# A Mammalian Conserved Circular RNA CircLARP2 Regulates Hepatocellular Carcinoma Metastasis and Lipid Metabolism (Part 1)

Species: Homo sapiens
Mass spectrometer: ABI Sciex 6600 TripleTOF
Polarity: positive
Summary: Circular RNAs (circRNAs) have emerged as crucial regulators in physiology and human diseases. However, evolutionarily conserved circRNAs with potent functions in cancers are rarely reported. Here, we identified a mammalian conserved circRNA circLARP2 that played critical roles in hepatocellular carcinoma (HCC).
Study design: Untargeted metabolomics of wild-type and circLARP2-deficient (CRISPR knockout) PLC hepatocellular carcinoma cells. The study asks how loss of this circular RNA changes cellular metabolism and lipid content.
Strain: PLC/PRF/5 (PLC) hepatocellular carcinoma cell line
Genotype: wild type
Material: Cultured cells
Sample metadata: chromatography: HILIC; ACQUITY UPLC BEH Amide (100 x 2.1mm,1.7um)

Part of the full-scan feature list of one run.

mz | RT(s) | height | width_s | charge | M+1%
426.183 | 250 | 1.9e4 | 4 | - | -
132.081 | 250 | 1.7e4 | 3 | 1 | 13
79.054 | 250 | 1.2e4 | 5 | - | -
473.151 | 250 | 1.1e4 | 5 | 1 | 25
117.057 | 250 | 1.1e4 | 5 | - | -
387.175 | 250 | 9.8e3 | 3 | 1 | 22
226.068 | 250 | 9.5e3 | 5 | - | -
107.048 | 250 | 8.1e3 | 7 | - | -
115.053 | 250 | 7.3e3 | 5 | - | -
307.144 | 250 | 7.3e3 | 3 | 1 | 26
102.045 | 250 | 6.6e3 | 7 | - | -
378.150 | 250 | 5.9e3 | 5 | 1 | 30
243.325 | 250 | 4.8e3 | 5 | - | -
730.404 | 250 | 3.9e3 | 4 | 1 | 52
165.575 | 250 | 3.5e3 | 4 | 1 | 19
228.105 | 250 | 3.1e3 | 5 | - | -
685.218 | 250 | 2.6e3 | 5 | - | -
130.063 | 250 | 8.3e3 | 6 | - | -
187.492 | 250 | 5.3e3 | 5 | - | -
269.109 | 250 | 2.4e3 | 3 | - | -
126.054 | 251 | 1.8e4 | 6 | - | -
489.125 | 251 | 1.6e4 | 5 | 1 | 24
223.098 | 251 | 1.1e4 | 5 | - | -
96.044 | 251 | 9.2e3 | 6 | - | -
119.070 | 251 | 6.8e3 | 6 | - | -
488.128 | 251 | 4.3e3 | 7 | - | -
160.076 | 251 | 3.1e3 | 6 | - | -
218.090 | 251 | 2.4e3 | 4 | - | -
318.007 | 251 | 4.4e3 | 5 | - | -
84.910 | 251 | 3.6e3 | 5 | - | -
326.147 | 251 | 3.5e3 | 3 | - | -
305.999 | 251 | 3.5e3 | 5 | - | -
86.906 | 251 | 3.2e3 | 4 | - | -
203.459 | 251 | 2.4e3 | 5 | - | -
307.996 | 251 | 2.4e3 | 4 | - | -
265.033 | 252 | 1.5e4 | 4 | 1 | 10
252.023 | 252 | 5.7e3 | 3 | - | -
211.035 | 252 | 4.8e3 | 5 | - | -
259.251 | 252 | 4.0e3 | 4 | - | -
192.084 | 252 | 4.0e3 | 5 | - | -
